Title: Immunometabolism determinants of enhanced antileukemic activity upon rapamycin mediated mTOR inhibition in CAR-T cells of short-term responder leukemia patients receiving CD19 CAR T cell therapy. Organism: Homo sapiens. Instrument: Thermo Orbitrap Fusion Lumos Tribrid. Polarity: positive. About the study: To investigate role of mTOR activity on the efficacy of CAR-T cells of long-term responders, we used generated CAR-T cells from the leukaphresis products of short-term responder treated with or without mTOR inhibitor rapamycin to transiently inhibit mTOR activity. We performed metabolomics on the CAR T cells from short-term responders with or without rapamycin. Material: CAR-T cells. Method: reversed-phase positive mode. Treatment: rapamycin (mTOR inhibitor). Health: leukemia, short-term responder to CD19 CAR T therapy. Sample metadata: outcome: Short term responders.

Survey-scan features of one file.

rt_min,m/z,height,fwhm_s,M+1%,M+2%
0.06,142.9619,1.6e6,4,-,-
0.06,156.9660,1.4e6,16,-,-
0.06,304.8918,1.3e6,6,-,-
0.06,140.9958,1.2e6,4,4,-
0.06,276.8966,1.0e6,4,-,-
0.06,158.0029,9.0e5,44,-,-
0.06,148.9770,7.5e5,9,-,-
0.06,303.8840,7.3e5,3,-,-
0.06,282.9104,6.7e5,2,-,-
0.06,146.9613,5.8e5,7,-,-
0.06,163.9650,5.4e5,3,-,-
0.06,264.8729,5.4e5,2,-,-
0.06,157.9739,4.6e5,6,-,-
0.06,213.9227,4.6e5,2,-,-
0.06,141.9520,4.6e5,3,-,-
0.06,193.9300,4.4e5,5,-,-
0.06,129.9586,4.3e5,2,-,-
0.06,141.9651,3.5e5,3,-,-
0.06,258.8863,3.3e5,4,-,-
0.06,126.9555,3.1e5,8,-,-
0.07,139.9879,2.1e6,6,5,42
0.07,236.9388,2.0e6,12,-,-
0.07,200.9723,1.8e6,9,-,-
0.07,111.9684,1.7e6,6,-,-
0.07,287.8890,1.6e6,4,8,10
0.07,223.9885,1.5e6,7,-,-
0.07,154.9669,1.3e6,6,-,-
0.07,172.9774,1.1e6,9,-,-
0.07,163.9402,1.1e6,4,-,-
0.07,135.9454,1.1e6,4,-,-
0.07,142.9590,1.0e6,6,-,-
0.07,176.9720,1.0e6,30,-,-
0.07,126.9720,9.1e5,7,-,-
0.07,180.9899,8.2e5,7,-,-
0.07,118.0862,7.6e5,2,-,-
0.07,116.9661,6.5e5,6,-,-
0.07,142.9667,5.8e5,4,-,-
0.07,184.9610,5.3e5,8,-,-
0.07,295.8969,4.7e5,9,-,-
0.07,137.9642,3.7e5,7,-,-
0.07,107.9504,3.3e5,7,-,-
0.07,267.9019,3.2e5,9,-,-
0.07,254.9493,2.8e5,26,-,-
0.08,153.1274,1.1e6,56,12,-
0.08,167.9771,1.0e6,51,-,-
0.08,118.9426,8.8e5,4,-,-
0.08,165.9828,8.8e5,7,-,-
0.08,195.9935,6.6e5,8,-,-
0.08,137.1325,5.2e5,21,-,-
0.08,144.9821,4.2e5,6,-,-
0.08,178.9908,3.5e5,9,-,-
0.08,125.9642,3.3e5,4,17,29
0.08,140.9821,3.0e5,3,-,-
0.10,154.9902,2.0e6,10,4,-
0.10,171.9930,5.6e5,38,-,-
0.11,169.9773,9.2e5,20,-,-
0.11,137.9870,6.3e5,54,-,-
0.11,269.2486,5.4e5,56,-,-
0.11,136.0215,3.0e5,9,-,-
0.12,190.9931,5.4e5,37,-,-
0.12,140.9820,3.5e5,2,-,-
0.14,172.9564,7.8e5,11,-,-
0.14,125.9862,6.9e5,7,-,-
0.14,140.9618,6.0e5,7,-,-
0.14,100.5100,5.1e5,4,-,-
0.14,139.1118,3.2e5,55,-,-
0.17,116.9662,5.9e5,6,-,-
0.19,199.9879,5.1e5,39,-,-
0.24,139.0754,3.7e5,11,-,-
0.25,123.0804,5.8e5,14,-,-
0.27,122.0964,4.4e5,22,12,-
0.29,139.0754,3.9e5,17,-,-
0.30,125.9862,7.7e5,11,-,-
0.30,153.0910,3.1e5,54,-,-
0.31,118.0862,1.4e6,20,-,-
0.31,144.9822,5.4e5,33,-,-
0.31,130.0079,3.0e5,48,-,-
0.32,128.9507,1.8e6,2,-,-
0.33,116.9662,5.6e5,6,-,-
0.35,128.9507,1.8e6,4,-,-
0.35,140.9821,3.7e5,8,-,-
0.36,114.9714,5.9e5,18,-,-
0.36,141.0910,4.2e5,20,-,-
0.39,135.9453,3.8e5,5,-,-
0.41,123.0804,5.7e5,6,-,-
0.42,139.9633,4.7e5,5,-,-
0.44,116.9662,5.9e5,9,-,-
0.45,125.9862,8.1e5,10,-,-
0.46,122.0964,4.2e5,20,-,-
0.48,139.9633,4.1e5,3,-,-
0.48,128.0193,2.9e5,25,-,-
0.49,128.9507,1.5e6,3,-,-
0.50,118.0862,1.4e6,10,-,-
0.51,125.9862,7.9e5,6,-,-
0.51,123.0804,5.4e5,3,-,-
0.55,137.1325,4.6e5,4,-,-
0.56,135.9453,4.2e5,5,-,-
0.60,128.9508,1.7e6,7,-,-
0.60,123.0804,5.8e5,4,-,-
0.60,139.9633,4.7e5,8,-,-
0.60,141.9786,4.2e5,54,-,-
0.63,137.1325,4.5e5,5,-,-
0.63,171.1492,3.4e5,55,-,-
0.63,128.0192,3.4e5,6,-,-
0.63,217.9596,3.2e5,50,-,-
0.64,123.0804,5.6e5,9,-,-
0.66,125.9862,8.3e5,8,-,-
0.67,116.9662,6.9e5,12,-,-
0.68,138.9860,4.5e5,54,-,-
0.70,135.9454,6.1e5,8,-,-
0.70,137.1325,5.0e5,6,-,-
0.70,128.0192,3.6e5,2,-,-
0.72,139.0754,3.2e5,26,-,-
0.75,141.0910,4.2e5,34,-,-
0.76,116.9662,9.5e5,5,-,-
0.76,329.0052,5.1e5,54,-,-
0.76,128.0192,4.5e5,5,-,-
0.77,128.9508,1.4e6,12,-,-
0.77,114.9714,5.2e5,19,-,-
0.77,195.1227,4.5e5,49,-,-
0.77,102.9702,3.1e5,9,-,-
0.81,169.0859,7.1e5,53,-,-
0.81,389.1117,5.6e5,50,33,-
0.81,149.0449,2.9e5,55,-,-
0.82,137.1325,5.3e5,14,-,-
0.82,327.0082,5.1e5,55,-,-
0.82,213.9227,3.2e5,17,-,-
0.83,118.0862,1.5e6,18,-,-
0.84,118.9426,9.9e5,7,-,-
0.84,130.9664,8.8e5,9,-,-
0.84,152.0473,5.7e5,53,-,-
0.84,107.9504,4.0e5,9,-,-
0.86,135.9454,1.5e6,10,-,-
0.86,100.0242,3.5e5,3,-,-
0.86,136.9532,3.3e5,11,-,-
0.87,105.0033,2.1e6,2,-,-
0.87,132.9981,9.9e5,2,-,-
0.88,107.0008,5.0e5,2,-,-
0.88,102.9702,4.9e5,4,-,-
0.88,143.9590,3.0e5,10,-,-
0.89,112.0062,2.2e6,3,-,-
0.89,118.0862,1.3e6,5,-,-
0.89,118.9426,1.0e6,3,-,-
0.89,144.9611,3.8e5,13,-,-
0.90,113.9637,2.2e6,5,-,-
0.90,106.0040,6.2e5,4,-,-
0.91,135.9453,1.6e6,5,3,-
0.91,163.9403,1.4e6,13,-,-
0.91,114.9875,4.5e5,4,-,-
0.91,224.0634,3.0e5,19,-,-
0.91,255.9390,2.9e5,7,-,-
0.93,152.0360,1.3e6,6,-,-
0.93,100.0244,1.3e6,7,13,18
0.93,116.9662,1.3e6,11,-,-
0.93,118.9426,9.5e5,3,-,-
0.93,146.0299,8.6e5,7,13,17
0.93,102.9703,8.2e5,5,-,-
0.93,131.1179,6.2e5,9,-,-
0.93,123.0403,4.7e5,7,12,-
0.93,263.9469,4.2e5,6,-,-
0.93,249.9258,3.8e5,6,21,19
0.93,145.6074,2.9e5,8,-,-
0.94,156.0142,1.9e6,7,12,15
0.94,125.9863,1.8e6,7,3,-
0.94,218.9838,1.1e6,6,-,-
0.94,241.9997,8.8e5,5,23,30
0.94,245.2296,7.9e5,14,14,-
0.94,223.9891,7.3e5,5,24,25
0.94,106.0041,6.9e5,4,-,-
0.94,143.9968,4.8e5,8,-,-
0.94,373.0806,4.2e5,22,-,-
0.94,219.9847,3.0e5,5,-,-
0.94,220.9813,2.9e5,5,-,-
0.94,357.0671,1.0e6,24,-,-
0.94,216.9507,3.1e5,5,-,-
0.96,146.1652,1.1e6,7,-,-
0.96,147.1128,5.6e5,5,-,-
0.96,268.9606,4.8e5,4,-,-
0.96,250.9499,4.2e5,2,-,-
0.97,318.9375,9.3e5,3,-,-
0.97,454.9122,7.3e5,4,-,-
0.97,386.9248,7.1e5,4,-,-
0.97,522.8994,6.3e5,2,-,-
0.98,470.2706,9.6e5,5,-,-
0.98,140.0682,9.3e5,6,-,-
0.98,590.8863,9.2e5,4,-,-
0.98,253.9096,5.6e5,3,-,-
0.98,782.8504,4.3e5,2,-,-
0.99,288.9219,1.3e6,6,-,-
0.99,862.8352,1.0e6,4,-,-
0.99,726.8610,9.5e5,5,-,-
0.99,628.8581,8.7e5,6,-,-
0.99,220.9348,7.9e5,5,-,-
0.99,304.8947,4.5e5,3,-,-
0.99,157.0471,3.2e5,3,-,-
1.00,793.8474,2.2e6,5,46,-
1.00,589.8853,1.3e6,6,-,-
1.00,424.8959,1.2e6,6,-,-
1.00,828.3422,1.1e6,5,59,-
1.00,696.8455,9.0e5,6,-,-
1.00,835.8285,9.0e5,6,-,-
1.00,930.3227,8.6e5,6,90,-
1.00,560.8704,8.6e5,5,-,-
1.00,832.8193,8.3e5,5,-,-
1.00,492.8833,8.2e5,6,-,-
1.00,794.3485,7.9e5,5,128,-
1.00,760.8547,7.8e5,3,-,-
1.00,555.8913,5.7e5,5,-,-
1.01,963.8143,2.0e6,5,35,-
1.01,733.8478,1.6e6,5,-,-
1.01,1088.7917,1.2e6,5,-,-
1.01,801.8350,1.1e6,6,-,-
1.01,631.8668,1.0e6,6,-,-
1.01,998.3099,9.1e5,4,80,-
1.01,900.8064,6.8e5,5,-,-
1.01,1175.7634,6.2e5,3,-,-
1.02,827.8409,2.2e6,5,29,-
1.02,895.8280,2.1e6,5,63,-
1.02,1020.8055,1.9e6,6,-,-
1.02,1031.8006,1.8e6,5,29,-
1.02,1201.7694,1.8e6,6,-,-
1.02,699.8537,1.4e6,6,-,-
1.02,767.8410,1.4e6,5,48,-
1.02,665.8605,1.2e6,6,-,-
1.02,1039.7901,1.2e6,5,73,-
1.02,903.8155,1.2e6,6,-,-
1.02,971.8029,1.1e6,5,-,-
1.02,764.8328,1.0e6,5,56,-
1.02,862.3354,1.0e6,5,-,-
1.02,964.3170,1.0e6,5,68,-
1.02,181.0836,9.6e5,11,-,-
1.02,1235.7592,8.8e5,5,-,-
1.02,990.1435,8.6e5,3,-,-
1.02,356.9087,8.6e5,6,-,-
1.02,624.3801,8.6e5,5,109,-
1.02,1073.7832,7.6e5,5,-,-
1.02,1032.3043,7.6e5,4,71,-
1.02,1168.2786,7.3e5,3,-,-
1.02,870.3228,7.2e5,2,-,-
1.02,1277.7446,7.2e5,4,-,-
1.02,1134.7806,6.3e5,3,-,-
1.02,1131.7777,6.0e5,5,-,-
1.02,1012.8069,5.9e5,3,-,-
1.02,1063.7900,5.6e5,3,-,-
1.02,938.3102,4.9e5,4,-,-
1.02,950.8100,4.9e5,5,-,-
1.02,809.8217,4.7e5,3,-,-
1.03,884.1625,1.8e6,5,-,-
1.03,1099.7866,1.4e6,5,-,-
1.03,1167.7747,1.1e6,5,-,-
1.03,1005.7968,1.1e6,5,-,-
1.03,1252.4194,1.1e6,4,-,-
1.03,1107.7760,1.0e6,4,95,-
1.03,1275.0830,9.2e5,4,-,-
1.03,1156.7787,9.2e5,6,-,-
1.03,597.8732,8.7e5,5,-,-
1.03,1100.2889,7.5e5,4,-,-
1.03,1141.7700,7.0e5,4,-,-
1.03,1018.1305,6.8e5,3,-,-
1.03,1292.7537,5.6e5,3,-,-
1.03,1315.0822,5.5e5,3,-,-
1.03,1303.7482,5.3e5,5,-,-
1.04,1088.4584,1.6e6,5,-,-
1.04,1323.2360,1.0e6,4,-,-
1.04,1337.7436,9.7e5,5,-,-
1.04,889.4874,9.1e5,3,-,-
1.04,836.8261,7.1e5,5,-,-
1.04,1122.1041,6.8e5,3,-,-
1.04,1405.7348,6.4e5,4,-,-
1.04,1063.4571,6.2e5,5,-,-
1.04,942.3215,5.5e5,4,-,-
1.04,1202.2721,5.2e5,4,-,-
1.04,1371.7304,4.7e5,4,-,-
1.05,1133.7831,2.2e6,5,-,-
1.05,226.9414,2.0e6,6,-,-
1.05,1315.2506,1.6e6,4,95,-
1.05,952.4846,1.4e6,4,-,-
1.05,1066.1296,1.3e6,2,-,-
1.05,1388.0596,1.2e6,4,-,-
1.05,937.8096,1.2e6,5,-,-
1.05,980.8035,1.1e6,5,-,-
1.05,869.8220,1.1e6,5,-,-
1.05,159.9674,1.1e6,8,-,-
1.05,1320.4069,9.0e5,4,-,-
1.05,1031.1207,8.9e5,4,-,-
1.05,632.8631,8.0e5,4,-,-
1.05,972.8033,7.9e5,5,-,-
1.05,1360.4073,5.4e5,3,-,-
1.06,1201.4359,2.0e6,4,-,-
1.06,1224.0989,1.7e6,4,-,-
1.06,1356.7288,1.7e6,5,-,-
1.06,1206.7599,1.7e6,5,-,-
1.06,1020.4712,1.7e6,5,-,-
1.06,1111.1211,1.6e6,5,-,-
1.06,985.4610,1.5e6,3,-,-
1.06,975.4824,1.4e6,5,-,-
1.06,1349.2431,1.3e6,4,-,-
1.06,1320.0719,1.3e6,3,-,-
1.06,1229.7520,1.3e6,4,-,-
1.06,1292.0855,1.3e6,4,-,-
1.06,1003.4676,1.3e6,4,-,-
1.06,1048.7915,1.3e6,4,-,-
1.06,1221.2568,1.2e6,4,-,-
1.06,1269.7581,1.2e6,5,-,-
1.06,1297.7407,1.2e6,3,-,-
1.06,1127.2633,1.1e6,4,-,-
1.06,821.3205,1.0e6,4,-,-
1.06,1252.7529,9.8e5,4,-,-
1.06,413.2131,8.9e5,7,-,-
1.06,1202.1045,8.8e5,4,-,-
1.06,178.2878,8.4e5,6,-,-
1.06,1207.0950,8.0e5,4,-,-
1.06,1325.3960,6.5e5,2,-,-
1.06,968.7938,6.3e5,6,-,-
1.07,1085.2818,2.2e6,4,-,-
1.07,1156.1111,2.1e6,5,-,-
1.07,1071.1213,2.1e6,4,-,-
1.07,1450.7225,2.0e6,4,-,-
1.07,1247.2623,2.0e6,4,91,-
1.07,1003.1345,2.0e6,4,-,-
1.07,1116.4461,2.0e6,3,-,-
1.07,1153.2686,2.0e6,4,-,-
1.07,1092.7666,1.9e6,3,-,-
1.07,1281.2565,1.9e6,5,-,-
1.07,1144.0991,1.9e6,4,-,-
1.07,934.8126,1.8e6,4,-,-
1.07,540.8832,1.7e6,6,-,-
1.07,1166.7569,1.7e6,4,-,-
1.07,1187.2621,1.6e6,4,-,-
1.07,1119.2753,1.6e6,4,-,-
1.07,1342.7340,1.4e6,5,-,-
1.07,1156.4457,1.4e6,4,-,-
1.07,1026.1298,1.3e6,3,-,-
1.07,1416.7262,1.3e6,5,-,-
1.07,1257.4113,1.3e6,3,-,-
1.07,958.1429,1.3e6,2,-,-
1.07,889.3072,1.2e6,2,-,-
1.07,1255.2503,1.1e6,4,-,-
1.07,940.1376,1.1e6,4,-,-
1.07,1043.4668,1.1e6,4,-,-
1.07,1292.4199,1.0e6,4,-,-
1.07,685.3457,9.5e5,4,124,-
1.07,1280.0727,9.4e5,2,-,-
1.07,1365.7282,9.0e5,4,-,-
1.07,1478.7100,6.6e5,4,-,-
1.08,1008.1243,2.0e6,3,-,-
1.08,575.3775,1.6e6,4,88,-
1.08,1330.7236,1.4e6,3,-,-
1.08,1184.4328,1.4e6,4,-,-
1.08,1234.7462,1.3e6,4,-,-
1.08,719.3395,1.1e6,4,-,-
1.08,787.3267,1.1e6,4,-,-
1.08,957.2950,9.2e5,4,152,-
1.09,1003.7931,2.1e6,2,-,-
1.09,462.8617,1.8e6,5,-,-
1.09,106.9505,1.1e6,7,-,-
1.09,217.1047,9.0e5,12,-,-
1.10,898.7965,2.1e6,2,-,-
1.10,1032.7702,2.1e6,4,-,-
1.10,452.8538,2.1e6,3,-,-
1.10,746.7842,1.7e6,2,-,-
1.10,802.8004,1.7e6,4,-,-
1.10,794.8135,1.6e6,2,-,-
1.10,394.8743,1.4e6,4,-,-
1.10,870.7877,1.3e6,5,-,-
1.10,530.8505,1.1e6,4,-,-
1.10,862.8012,1.1e6,3,-,-
1.10,173.0785,7.4e5,12,-,-
1.11,510.8335,2.0e6,2,-,-
1.11,726.8283,2.0e6,2,-,-
1.11,734.8136,1.7e6,4,-,-
1.11,338.8608,1.7e6,2,-,-
1.11,610.8097,1.6e6,2,-,-
1.11,778.7949,1.6e6,4,-,-
1.11,278.9230,1.1e6,2,-,-
1.12,644.7640,1.4e6,3,-,-
1.13,112.8957,1.6e6,2,-,-
1.14,482.9690,1.5e6,2,-,-
1.14,357.0023,1.4e6,2,-,-
1.14,148.0039,1.4e6,4,-,-
1.14,422.7882,1.4e6,2,-,-
1.14,364.8293,1.3e6,2,-,-
1.14,155.0427,9.2e5,3,-,-
1.14,521.1680,7.4e5,3,-,-
1.15,138.9065,2.0e6,2,-,-
1.15,260.8624,1.7e6,2,-,-
1.15,158.9220,1.2e6,10,-,-
1.15,580.9459,1.0e6,2,-,-
1.15,322.8627,1.0e6,2,-,-
1.15,358.8213,1.0e6,2,-,-
1.15,133.0608,7.7e5,2,-,-
1.15,300.8631,6.0e5,3,-,-
1.15,178.0088,5.4e5,2,-,-
1.16,404.8476,1.9e6,8,-,-
1.16,381.0465,1.5e6,3,-,-
1.16,214.0062,1.4e6,3,-,-
1.16,271.9649,9.0e5,2,-,-
1.16,289.9447,7.1e5,4,-,-
1.16,143.9880,6.5e5,4,-,-
1.16,284.1640,6.4e5,2,-,-
